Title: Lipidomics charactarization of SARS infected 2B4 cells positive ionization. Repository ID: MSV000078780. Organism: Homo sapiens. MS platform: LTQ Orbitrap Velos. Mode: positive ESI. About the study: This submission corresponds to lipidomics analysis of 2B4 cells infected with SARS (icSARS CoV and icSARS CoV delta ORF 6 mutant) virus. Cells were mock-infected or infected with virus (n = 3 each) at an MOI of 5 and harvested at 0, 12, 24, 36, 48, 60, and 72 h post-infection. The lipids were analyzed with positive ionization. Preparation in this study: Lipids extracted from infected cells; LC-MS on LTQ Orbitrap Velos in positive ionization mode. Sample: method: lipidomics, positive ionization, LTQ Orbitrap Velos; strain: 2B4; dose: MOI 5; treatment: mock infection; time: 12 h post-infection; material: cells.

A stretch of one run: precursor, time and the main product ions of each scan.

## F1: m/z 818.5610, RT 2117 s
mz = 184.007, 619.547, 633.600, 759.434
Abundance = 88, 4, 100, 14

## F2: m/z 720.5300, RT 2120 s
mz = 183.980, 184.987, 185.988, 359.216, 362.192, 702.532
Abundance = 100, 24, 9, 7, 23, 11

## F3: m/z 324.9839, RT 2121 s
mz = 135.006, 213.155, 241.129, 251.225, 255.107, 269.128, 279.147, 281.167, 283.333, 293.265, 306.289, 307.287, 308.244, 309.942
Abundance = 10, 11, 11, 12, 18, 100, 14, 16, 17, 13, 46, 93, 11, 15

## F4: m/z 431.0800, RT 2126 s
mz = 340.995, 341.998, 342.998, 361.009
Abundance = 16, 17, 100, 5

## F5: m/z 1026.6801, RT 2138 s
mz = 264.246, 520.580, 521.450, 522.513, 540.534, 684.690, 702.604, 841.499, 864.072, 864.693, 907.660, 993.423, 1008.694, 1009.737
Abundance = 5, 12, 12, 12, 12, 5, 9, 7, 7, 10, 4, 4, 100, 7

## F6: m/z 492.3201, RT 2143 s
mz = 270.256, 435.243, 436.251, 437.228, 474.421, 475.281
Abundance = 9, 14, 43, 8, 27, 100

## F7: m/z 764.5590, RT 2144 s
mz = 183.990, 579.508, 623.495
Abundance = 40, 11, 100

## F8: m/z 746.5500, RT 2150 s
mz = 183.998, 184.985, 185.999, 359.236, 386.294, 388.213, 605.559, 728.505
Abundance = 100, 20, 7, 10, 8, 42, 16, 12

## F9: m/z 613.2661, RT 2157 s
mz = 239.177, 327.287, 339.974, 501.253, 557.366, 596.129
Abundance = 39, 8, 16, 6, 70, 100

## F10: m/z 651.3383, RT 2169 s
mz = 184.027, 277.329, 295.228, 321.979, 341.261, 595.361, 634.204
Abundance = 4, 6, 72, 34, 6, 33, 100

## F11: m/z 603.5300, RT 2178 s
mz = 135.024, 247.169, 263.190, 265.201, 266.156, 267.263, 319.234, 321.244, 341.259, 529.501, 547.382, 585.493, 586.382, 603.538
Abundance = 4, 8, 9, 48, 4, 7, 11, 10, 21, 10, 12, 11, 6, 100

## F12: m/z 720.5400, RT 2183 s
mz = 184.005, 184.998, 186.004, 336.177, 360.186, 362.199, 364.218, 385.231, 702.530
Abundance = 100, 26, 11, 57, 5, 6, 8, 29, 19

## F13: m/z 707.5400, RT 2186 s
mz = 184.008, 184.997, 583.457, 595.429, 651.413
Abundance = 100, 19, 5, 4, 28

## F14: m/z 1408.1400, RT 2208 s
mz = 703.571, 704.593, 705.600, 886.671, 887.669, 888.681
Abundance = 62, 100, 54, 31, 66, 60

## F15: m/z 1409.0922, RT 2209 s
mz = 703.593, 704.592, 705.581, 706.550, 707.544, 717.572, 720.601, 721.529, 888.660, 889.632, 890.619
Abundance = 52, 54, 6, 71, 63, 4, 6, 7, 6, 79, 100

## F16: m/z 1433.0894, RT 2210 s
mz = 703.578, 730.543, 744.576, 913.631
Abundance = 59, 75, 7, 100

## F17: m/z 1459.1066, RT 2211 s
mz = 703.602, 756.576, 770.594, 939.626, 940.495
Abundance = 61, 81, 8, 100, 4

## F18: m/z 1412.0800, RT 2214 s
mz = 704.626, 705.667, 706.563, 707.549, 708.585, 720.553, 889.620, 890.631, 891.646, 892.672, 1352.991
Abundance = 8, 10, 100, 11, 10, 15, 7, 10, 16, 10, 4

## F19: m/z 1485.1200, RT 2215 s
mz = 703.580, 704.610, 780.575, 781.591, 782.577, 796.631, 963.576, 964.630, 965.663
Abundance = 48, 8, 6, 14, 78, 8, 5, 15, 100

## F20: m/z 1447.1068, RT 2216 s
mz = 703.589, 740.714, 741.650, 744.576, 758.569, 927.633, 928.411
Abundance = 60, 6, 6, 88, 9, 100, 4

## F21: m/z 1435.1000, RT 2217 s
mz = 703.585, 704.670, 705.591, 730.557, 731.583, 732.568, 746.643, 913.639, 914.639, 915.630
Abundance = 54, 12, 5, 7, 13, 69, 8, 8, 18, 100

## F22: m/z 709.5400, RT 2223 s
mz = 184.013, 185.015, 186.010, 186.971
Abundance = 100, 46, 34, 6

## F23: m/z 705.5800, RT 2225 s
mz = 184.034, 185.023, 186.036, 687.563
Abundance = 100, 31, 12, 19

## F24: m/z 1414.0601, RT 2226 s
mz = 706.568, 707.549, 708.545, 720.532, 721.580, 722.571, 890.653, 891.700, 1355.146
Abundance = 55, 100, 58, 7, 15, 9, 6, 6, 5

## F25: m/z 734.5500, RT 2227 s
mz = 184.010, 184.991, 185.998, 376.218
Abundance = 100, 27, 10, 8

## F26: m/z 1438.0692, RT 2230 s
mz = 705.690, 706.564, 720.564, 732.564, 733.535, 734.636, 746.604, 889.613, 915.630, 916.642, 917.637, 918.734, 1379.135
Abundance = 5, 88, 14, 100, 6, 6, 13, 5, 6, 5, 7, 4, 6

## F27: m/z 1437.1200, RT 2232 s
mz = 703.584, 704.597, 705.585, 706.516, 707.528, 730.659, 731.568, 732.569, 733.564, 734.593, 747.557, 915.662, 916.619, 917.633
Abundance = 42, 58, 36, 12, 12, 12, 14, 46, 84, 55, 9, 48, 100, 94

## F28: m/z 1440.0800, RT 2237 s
mz = 706.569, 707.555, 708.568, 720.560, 721.595, 722.636, 732.582, 733.577, 734.602, 746.585, 747.551, 748.592, 916.620, 1381.065
Abundance = 59, 95, 48, 7, 15, 8, 56, 100, 67, 6, 12, 8, 7, 10

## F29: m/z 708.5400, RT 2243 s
mz = 184.028, 185.010, 186.026
Abundance = 100, 33, 14

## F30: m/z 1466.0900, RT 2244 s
mz = 706.498, 732.588, 733.589, 734.588, 746.623, 747.616, 748.586, 760.593, 916.689, 1407.188
Abundance = 4, 56, 100, 57, 9, 13, 9, 6, 5, 7
